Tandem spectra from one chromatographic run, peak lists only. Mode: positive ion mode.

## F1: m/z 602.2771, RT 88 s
productMz = [143.0457,143.0822,171.0448,191.0376,214.0929,242.0914,243.0944,262.0829,263.0864,319.1112,357.1286,417.1721,432.1649,433.1671]
I = [10,10,41,27,10,47,7,16,11,6,22,17,100,21]

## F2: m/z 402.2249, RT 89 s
productMz = [70.0131,72.0300,86.0482,127.0476,129.0633,133.0232,134.0264,143.0819,155.0480,157.0631,171.0813,172.0841,215.0757,232.1068]
I = [11,21,34,12,46,100,8,15,10,19,47,8,8,13]

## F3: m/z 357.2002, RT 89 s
productMz = [70.0132,84.0325,86.0127,86.0489,110.0281,127.0474,129.0636,143.0454,155.0475,163.0413,171.0443,187.0784,188.0827,244.1058]
I = [45,12,7,25,11,65,27,8,69,8,7,100,12,27]

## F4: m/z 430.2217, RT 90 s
productMz = [86.0122,86.0488,129.0645,143.0453,143.0818,144.0479,147.0412,155.0474,171.0452,172.0480,189.0583,242.0914,260.1036,261.1069]
I = [44,9,3,33,22,4,11,3,40,3,3,3,100,13]

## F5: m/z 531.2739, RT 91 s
productMz = [86.0118,127.0484,143.0452,143.0815,155.0472,159.0434,171.0449,173.0615,191.0733,230.0894,272.1042,343.1476,361.1598,362.1631]
I = [20,12,25,15,20,13,57,18,24,22,42,47,100,20]

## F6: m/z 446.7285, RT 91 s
productMz = [86.0123,127.0476,141.0657,143.0458,155.0483,169.0656,171.0448,226.0941,255.1241,312.1503,329.1779,361.6892,362.1920,446.7297]
I = [80,54,49,99,70,34,100,65,56,55,37,71,38,31]

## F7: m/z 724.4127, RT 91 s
productMz = [155.0470,171.0469,189.0568,244.1066,255.1247,260.1035,286.1217,312.1515,318.1119,361.1589,456.2049,537.2750,707.3924,724.4140]
I = [3,3,4,2,4,7,4,5,2,3,3,5,2,100]

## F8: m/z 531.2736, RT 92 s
productMz = [86.0127,127.0477,143.0454,143.0827,155.0479,159.0431,171.0451,173.0620,191.0742,230.0899,272.1044,343.1481,361.1596,362.1639]
I = [16,12,23,21,18,15,65,21,33,27,50,51,100,22]

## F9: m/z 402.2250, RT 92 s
productMz = [70.0127,72.0294,86.0124,86.0487,127.0482,129.0642,133.0230,143.0457,143.0816,155.0472,157.0633,171.0447,171.0820,232.1080]
I = [17,20,9,41,13,65,100,10,18,18,26,15,46,12]

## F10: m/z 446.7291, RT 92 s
productMz = [86.0129,127.0479,141.0658,143.0458,155.0472,171.0445,226.0953,255.1245,312.1500,329.1770,361.6896,362.1917,380.1674,446.7295]
I = [75,33,56,72,52,100,44,40,46,31,60,35,35,47]

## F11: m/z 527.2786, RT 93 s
productMz = [127.0477,143.0459,155.0478,171.0449,191.0734,217.0931,230.0900,256.1083,272.1047,274.1206,311.1547,343.1477,361.1600,527.2775]
I = [60,14,100,40,15,50,14,25,25,36,17,29,50,22]

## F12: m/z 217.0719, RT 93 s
productMz = [98.9305,103.0108,116.9443,130.0262,132.9203,134.9588,142.9196,143.0378,144.0448,145.0494,146.0250,150.9341,152.9728,168.9460]
I = [33,3,15,4,14,10,3,11,100,7,3,19,4,3]

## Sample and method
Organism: Paenibacillus peoriae
Acquired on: impact HD
Extract: methanol
Strain: DSM 8320
Medium: DSMZ medium 514
Setting: growth temperature 30 C
Title: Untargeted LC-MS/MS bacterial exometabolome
